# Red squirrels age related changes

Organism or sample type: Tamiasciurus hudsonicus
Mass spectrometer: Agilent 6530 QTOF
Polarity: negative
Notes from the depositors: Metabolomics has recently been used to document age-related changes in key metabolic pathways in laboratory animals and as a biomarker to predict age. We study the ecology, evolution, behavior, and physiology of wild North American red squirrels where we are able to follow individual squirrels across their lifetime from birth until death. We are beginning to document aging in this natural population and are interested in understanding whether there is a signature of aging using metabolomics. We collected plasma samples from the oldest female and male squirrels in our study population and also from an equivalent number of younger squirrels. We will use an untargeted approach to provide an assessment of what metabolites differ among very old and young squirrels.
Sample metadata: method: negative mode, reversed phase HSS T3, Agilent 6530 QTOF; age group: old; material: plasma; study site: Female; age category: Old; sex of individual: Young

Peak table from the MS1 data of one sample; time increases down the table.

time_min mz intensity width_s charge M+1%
22.77 582.673 1.7e3 4 - -
22.77 217.031 1.6e3 3 - -
22.77 195.811 1.5e3 3 - -
22.77 961.627 1.4e3 4 - -
22.77 617.435 1.4e3 5 - -
22.77 988.654 1.3e3 5 - -
22.77 936.641 1.3e3 4 - -
22.77 696.437 1.2e3 2 - -
22.77 820.379 1.2e3 5 - -
22.77 191.860 7.2e3 4 - -
22.77 193.857 6.8e3 4 - -
22.77 444.070 5.1e3 4 - -
22.77 396.142 5.0e3 5 1 29
22.77 483.196 2.9e3 7 - -
22.77 399.324 2.8e3 3 - -
22.77 195.853 2.5e3 3 - -
22.77 407.107 2.4e3 6 - -
22.77 444.151 2.2e3 5 - -
22.77 162.839 1.4e3 2 - -
22.77 490.157 1.4e3 5 - -
22.77 471.324 1.2e3 5 - -
22.78 405.176 5.7e3 4 - -
22.78 101.935 5.5e3 6 - -
22.78 442.153 5.4e3 4 - -
22.78 424.156 4.4e3 5 1 42
22.78 640.410 3.8e3 5 1 63
22.78 153.869 3.3e3 5 - -
22.78 736.383 2.7e3 3 - -
22.78 115.921 2.6e3 19 - -
22.78 155.866 2.5e3 5 - -
22.78 738.376 2.4e3 4 1 42
22.78 98.940 2.4e3 6 - -
22.78 494.107 2.3e3 4 - -
22.78 458.135 2.3e3 5 - -
22.78 502.169 2.2e3 5 - -
22.78 732.427 1.9e3 6 1 70
22.78 488.160 1.9e3 5 - -
22.78 473.308 1.8e3 6 - -
22.78 752.400 1.8e3 4 1 56
22.78 447.151 1.8e3 4 - -
22.78 735.553 1.3e3 2 - -
22.78 378.161 1.3e3 5 - -
22.78 226.978 1.2e3 5 - -
22.79 623.437 4.6e3 3 - -
22.79 409.187 3.9e3 6 - -
22.79 750.396 2.5e3 5 - -
22.79 746.437 2.3e3 6 - -
22.79 414.130 2.2e3 5 - -
22.79 450.173 1.9e3 5 - -
22.79 754.415 1.3e3 5 - -
22.80 816.612 5.7e3 5 1 51
22.80 694.430 4.8e3 5 - -
22.80 132.934 3.1e3 6 - -
22.80 433.169 3.1e3 5 - -
22.80 653.373 2.8e3 5 1 51
22.80 707.411 2.1e3 4 - -
22.80 473.169 1.8e3 3 - -
22.80 696.429 1.7e3 4 1 59
22.80 457.141 1.6e3 6 - -
22.81 708.438 4.2e3 5 1 56
22.82 569.447 3.1e3 4 - -
22.82 394.183 1.7e3 8 - -
22.82 355.320 1.2e3 4 - -
22.82 550.279 4.2e3 4 - -
22.82 784.512 4.1e3 3 1 62
22.82 674.421 2.2e3 4 1 58
22.82 540.251 1.7e3 3 - -
22.82 367.158 1.4e3 3 - -
22.83 369.296 8.1e3 3 - -
22.83 408.163 3.7e3 8 - -
22.83 552.366 3.3e3 3 - -
22.83 417.137 3.3e3 3 - -
22.83 532.303 2.7e3 3 - -
22.83 419.136 2.3e3 6 - -
22.83 466.323 1.7e3 2 - -
22.83 468.322 1.6e3 3 - -
22.83 522.275 1.2e3 2 - -
22.84 572.347 7.1e3 3 - -
22.84 427.163 6.0e3 4 - -
22.84 299.259 5.9e3 3 - -
22.84 494.326 3.5e3 6 - -
22.84 574.347 2.9e3 3 - -
22.84 335.221 2.5e3 4 - -
22.84 508.270 2.1e3 2 - -
22.84 477.180 1.5e3 6 - -
22.85 379.271 4.7e3 5 - -
22.86 395.141 1.5e3 4 - -
22.87 618.400 3.3e3 5 - -
22.87 671.424 2.2e3 4 - -
22.87 693.438 1.3e3 7 - -
22.87 531.346 6.5e3 3 1 31
22.87 663.417 4.6e3 5 - -
22.87 442.167 4.3e3 4 - -
22.87 613.401 3.8e3 4 1 43
22.87 653.402 3.6e3 4 - -
22.87 670.429 3.6e3 4 - -
22.87 848.654 3.2e3 3 1 66
22.87 447.339 3.1e3 5 - -
22.87 132.934 2.9e3 5 - -
22.87 879.663 2.5e3 4 - -
22.87 351.249 2.3e3 2 - -
22.87 941.637 2.0e3 4 - -
22.87 685.442 1.9e3 4 - -
22.87 381.430 1.9e3 4 - -
22.87 371.233 1.8e3 5 - -
22.87 624.434 1.8e3 3 - -
22.87 102.940 1.7e3 7 - -
22.87 483.329 1.6e3 3 - -
22.87 628.396 1.6e3 4 - -
22.87 686.434 1.5e3 5 - -
22.87 488.159 1.4e3 4 - -
22.87 721.432 1.4e3 4 - -
22.87 701.589 1.4e3 4 - -
22.87 858.519 1.3e3 6 - -
22.87 679.416 1.3e3 5 - -
22.88 418.072 8.3e3 3 - -
22.88 416.078 8.1e3 3 - -
22.88 412.127 7.2e3 2 - -
22.88 191.860 6.5e3 2 - -
22.88 873.646 6.4e3 3 1 59
22.88 554.383 6.0e3 3 - -
22.88 418.156 5.9e3 4 1 32
22.88 193.857 5.3e3 3 - -
22.88 384.255 5.1e3 3 - -
22.88 639.520 4.6e3 4 - -
22.88 534.324 4.5e3 3 - -
22.88 400.156 4.4e3 4 1 44
22.88 442.174 4.4e3 4 - -
22.88 823.631 4.2e3 4 1 62
22.88 861.684 4.2e3 3 1 68
22.88 610.394 4.2e3 3 - -
22.88 653.537 3.9e3 3 - -
22.88 811.677 3.9e3 4 1 63
22.88 215.033 3.7e3 3 - -
22.88 591.445 3.4e3 3 - -
22.88 495.368 3.1e3 3 - -
22.88 611.496 2.9e3 3 - -
22.88 611.405 2.9e3 3 - -
22.88 409.329 2.9e3 4 - -
22.88 720.441 2.8e3 5 - -
22.88 502.178 2.8e3 9 - -
22.88 420.071 2.7e3 3 - -
22.88 722.439 2.6e3 5 1 57
22.88 353.185 2.5e3 3 - -
22.88 805.657 2.5e3 3 - -
22.88 420.161 2.5e3 3 - -
22.88 728.400 2.2e3 3 - -
22.88 947.659 2.2e3 4 - -
22.88 469.345 2.1e3 3 - -
22.88 665.420 2.1e3 4 1 68
22.88 371.157 2.0e3 2 - -
22.88 381.107 1.9e3 3 - -
22.88 390.130 1.9e3 4 - -
22.88 504.171 1.8e3 3 - -
22.88 727.401 1.8e3 2 - -
22.88 654.391 1.8e3 4 - -
22.88 590.462 1.8e3 5 - -
22.88 574.423 1.8e3 2 - -
22.88 643.422 1.5e3 3 - -
22.88 217.030 1.4e3 4 - -
22.88 415.128 1.4e3 2 - -
22.88 207.923 1.4e3 2 - -
22.88 490.155 1.3e3 3 - -
22.88 891.623 1.3e3 3 - -
22.88 449.326 1.3e3 4 - -
22.88 470.159 1.3e3 4 - -
22.88 629.419 1.3e3 6 - -
22.88 506.142 1.2e3 3 - -
22.89 515.352 8.0e3 3 1 34
22.89 607.467 7.0e3 3 - -
22.89 657.483 6.3e3 2 - -
22.89 694.428 6.2e3 3 1 57
22.89 441.227 5.7e3 4 - -
22.89 923.663 4.8e3 2 1 66
22.89 478.202 4.2e3 5 1 41
22.89 387.207 4.1e3 3 - -
22.89 669.426 4.1e3 4 - -
22.89 372.141 4.0e3 3 - -
22.89 701.469 3.7e3 3 - -
22.89 499.363 3.3e3 3 1 32
22.89 713.431 3.3e3 4 - -
22.89 738.456 3.2e3 3 - -
22.89 719.443 3.1e3 3 - -
22.89 898.666 3.1e3 4 1 73
22.89 702.433 3.0e3 4 - -
22.89 485.314 2.9e3 3 - -
22.89 668.411 2.9e3 4 - -
22.89 468.171 2.8e3 3 - -
22.89 481.340 2.7e3 4 - -
22.89 675.530 2.5e3 5 - -
22.89 660.411 2.5e3 4 - -
22.89 929.672 2.5e3 4 - -
22.89 739.458 2.4e3 4 - -
22.89 973.678 2.4e3 2 - -
22.89 641.429 2.4e3 4 - -
22.89 661.411 2.3e3 4 - -
22.89 703.420 2.3e3 4 - -
22.89 443.165 2.3e3 6 - -
22.89 948.672 2.2e3 5 - -
22.89 675.447 2.2e3 4 - -
22.89 661.516 2.1e3 4 - -
22.89 450.165 2.0e3 4 - -
22.89 422.155 2.0e3 3 - -
22.89 492.167 1.9e3 4 - -
22.89 462.142 1.8e3 2 - -
22.89 655.386 1.7e3 4 - -
22.89 678.417 1.7e3 4 - -
22.89 855.675 1.7e3 3 - -
22.89 997.672 1.7e3 3 - -
22.89 930.662 1.4e3 3 - -
22.89 737.430 1.4e3 3 - -
22.89 762.454 1.4e3 3 - -
22.89 758.438 1.3e3 4 - -
22.89 922.652 1.2e3 3 - -
22.89 979.686 1.2e3 3 - -
22.90 429.184 4.8e3 6 1 38
22.90 712.425 3.0e3 4 - -
22.90 734.454 2.3e3 5 1 58
22.90 718.422 2.3e3 6 - -
22.90 487.311 1.8e3 15 - -
22.90 691.431 1.7e3 3 - -
22.90 736.441 1.4e3 5 - -
22.90 465.211 1.3e3 3 - -
22.90 451.167 1.2e3 5 - -
22.90 647.430 1.2e3 4 - -
22.91 459.193 3.4e3 5 1 30
22.91 684.440 3.3e3 5 - -
22.91 571.456 2.2e3 3 - -
22.91 632.411 1.9e3 4 - -
22.91 683.419 1.7e3 10 - -
22.92 361.236 3.5e3 4 - -
22.92 453.180 2.6e3 5 - -
22.92 676.442 2.0e3 3 - -
22.92 403.166 4.4e3 5 - -
22.92 407.315 2.5e3 6 - -
22.92 385.102 1.5e3 2 - -
22.94 664.430 2.9e3 4 - -
22.95 411.202 4.4e3 4 - -
22.95 711.452 3.4e3 5 - -
22.95 754.404 2.6e3 4 1 52
22.95 609.471 2.4e3 10 1 48
22.95 682.423 1.9e3 10 - -
22.95 686.416 1.9e3 4 - -
22.95 714.439 1.9e3 8 - -
22.95 688.448 1.8e3 6 1 68
22.95 503.176 1.4e3 5 - -
22.95 452.193 1.2e3 6 - -
22.96 444.171 8.2e3 5 1 31
22.96 131.944 7.4e3 31 - -
22.96 721.460 6.9e3 4 1 44
22.96 613.522 5.9e3 3 1 51
22.96 951.692 5.8e3 4 1 59
22.96 355.265 4.8e3 2 - -
22.96 643.445 4.6e3 5 - -
22.96 644.438 4.0e3 4 - -
22.96 467.371 3.9e3 4 - -
22.96 397.330 3.8e3 3 1 30
22.96 379.176 3.6e3 4 - -
22.96 407.124 3.3e3 5 1 31
22.96 117.929 3.2e3 4 - -
22.96 525.381 3.1e3 3 - -
22.96 485.210 3.1e3 6 - -
22.96 615.503 2.9e3 3 1 45
22.96 680.428 2.8e3 3 - -
22.96 617.443 2.6e3 2 - -
22.96 859.537 2.2e3 5 1 56
22.96 583.457 2.0e3 2 - -
22.96 764.518 2.0e3 4 - -
22.96 681.434 2.0e3 3 - -
22.96 753.410 1.9e3 4 - -
22.96 607.455 1.8e3 5 - -
22.96 804.607 1.8e3 3 - -
22.96 449.164 1.5e3 9 - -
22.96 399.159 1.4e3 3 - -
22.96 459.345 1.4e3 3 - -
22.96 207.923 1.4e3 3 - -
22.96 493.365 1.3e3 6 - -
22.96 998.684 1.3e3 4 - -
22.96 734.433 1.2e3 5 - -
22.96 225.062 1.2e3 7 - -
22.97 957.710 7.9e3 3 1 61
22.97 926.702 7.2e3 4 1 76
22.97 704.431 7.1e3 5 1 63
22.97 883.706 6.5e3 3 1 67
22.97 191.860 6.4e3 3 - -
22.97 215.033 6.4e3 3 - -
22.97 193.857 6.3e3 3 - -
22.97 471.348 6.2e3 3 1 34
22.97 468.181 6.1e3 4 1 39
22.97 663.426 6.1e3 4 - -
22.97 447.348 5.9e3 4 1 35
22.97 313.169 5.5e3 3 - -
22.97 589.446 5.4e3 3 1 47
22.97 591.462 5.2e3 3 1 38
22.97 573.448 5.0e3 3 1 39
22.97 461.317 4.4e3 4 1 35
22.97 740.521 4.4e3 3 1 52
22.97 473.363 4.3e3 4 - -
22.97 446.086 4.1e3 3 - -
22.97 593.471 4.0e3 3 - -
22.97 423.347 3.9e3 4 1 33
22.97 857.524 3.8e3 5 1 52
22.97 603.456 3.7e3 3 - -
22.97 321.223 3.7e3 3 - -
22.97 969.668 3.1e3 4 1 61
22.97 118.925 3.0e3 5 - -
22.97 994.713 2.8e3 5 1 63
22.97 727.609 2.7e3 4 - -
22.97 460.151 2.3e3 3 - -
22.97 571.435 2.2e3 6 - -
22.97 899.679 2.1e3 3 - -
22.97 110.976 2.1e3 4 - -
22.97 195.853 2.1e3 3 - -
22.97 941.686 2.1e3 4 1 47
22.97 483.353 2.0e3 3 - -
22.97 930.695 1.8e3 3 1 72
22.97 385.249 1.7e3 4 - -
22.97 950.674 1.6e3 4 - -
22.97 436.349 1.6e3 7 - -
22.97 581.443 1.6e3 6 - -
22.97 677.468 1.6e3 3 - -
22.97 160.842 1.5e3 4 - -
22.97 967.662 1.5e3 5 - -
22.97 824.412 1.4e3 3 - -
22.97 418.143 1.3e3 3 - -
22.97 595.441 1.3e3 5 - -
22.97 407.307 1.3e3 4 - -
22.97 328.165 1.3e3 4 - -
22.97 492.360 1.2e3 13 - -
22.97 662.424 8.0e3 4 - -
22.97 665.431 7.5e3 5 1 45
22.97 468.183 6.1e3 6 1 39
22.97 458.153 5.0e3 4 - -
22.97 426.172 5.0e3 5 - -
22.97 179.056 3.5e3 4 - -
22.97 395.275 3.3e3 3 - -
22.97 684.420 3.0e3 4 - -
22.97 657.404 2.9e3 5 - -
22.97 416.147 2.7e3 4 - -
22.97 685.421 2.4e3 5 - -
22.97 481.334 2.1e3 5 - -
22.97 504.173 2.0e3 4 - -
22.97 448.168 1.9e3 5 - -
22.97 403.302 1.9e3 3 - -
22.97 676.462 1.8e3 5 - -
22.97 810.425 1.7e3 3 - -
22.97 599.171 1.7e3 3 - -
22.97 905.818 1.6e3 2 - -
22.97 605.437 1.3e3 5 - -
22.98 832.642 8.0e3 2 1 53
22.98 134.893 7.2e3 35 - -
22.98 407.192 5.8e3 5 1 25
22.98 748.449 3.6e3 5 1 54
22.98 752.407 3.5e3 4 - -
22.98 508.339 3.5e3 3 - -
22.98 715.443 3.2e3 6 1 51
22.98 153.868 3.2e3 4 - -
22.98 128.949 3.1e3 20 - -
22.98 435.184 2.5e3 6 - -
22.98 155.865 2.2e3 5 - -
22.98 380.173 1.9e3 5 - -
22.99 710.462 3.9e3 6 - -
22.99 712.451 1.8e3 6 - -
22.99 464.183 1.5e3 6 - -
22.99 135.897 1.5e3 33 - -
22.99 715.607 1.3e3 3 - -
23.00 641.468 2.6e3 2 - -
23.00 696.438 2.3e3 4 1 68
23.00 396.198 2.3e3 6 - -
23.00 709.457 1.3e3 3 - -
23.01 678.454 7.9e3 4 1 49
23.01 634.428 4.2e3 3 - -
23.01 531.347 3.6e3 4 - -
23.01 635.465 3.2e3 3 - -
23.01 914.701 1.5e3 3 - -
23.01 741.489 1.3e3 5 - -
23.01 577.392 1.3e3 4 - -
23.01 856.533 1.2e3 17 - -
23.02 410.177 6.8e3 3 - -
23.02 431.183 2.6e3 4 - -
23.02 495.366 2.5e3 6 1 42
23.02 533.354 1.8e3 3 - -
23.02 479.192 1.8e3 7 - -
23.02 429.181 5.4e3 4 - -
23.03 173.958 1.3e3 9 - -
23.04 615.536 5.1e3 4 1 48
23.04 398.178 3.7e3 5 - -
23.04 283.261 3.5e3 2 - -
23.04 622.417 2.3e3 3 - -
23.04 523.290 1.3e3 5 - -
23.04 654.439 1.3e3 2 - -
23.05 337.236 8.3e3 3 1 20
23.05 369.175 6.5e3 3 1 34
23.05 442.203 5.9e3 4 - -
23.05 666.452 4.0e3 2 - -
23.05 623.431 4.0e3 3 1 37
23.05 315.254 3.6e3 4 1 23
23.05 388.148 3.3e3 6 - -
23.05 405.220 3.0e3 4 - -
23.05 680.454 2.0e3 3 - -
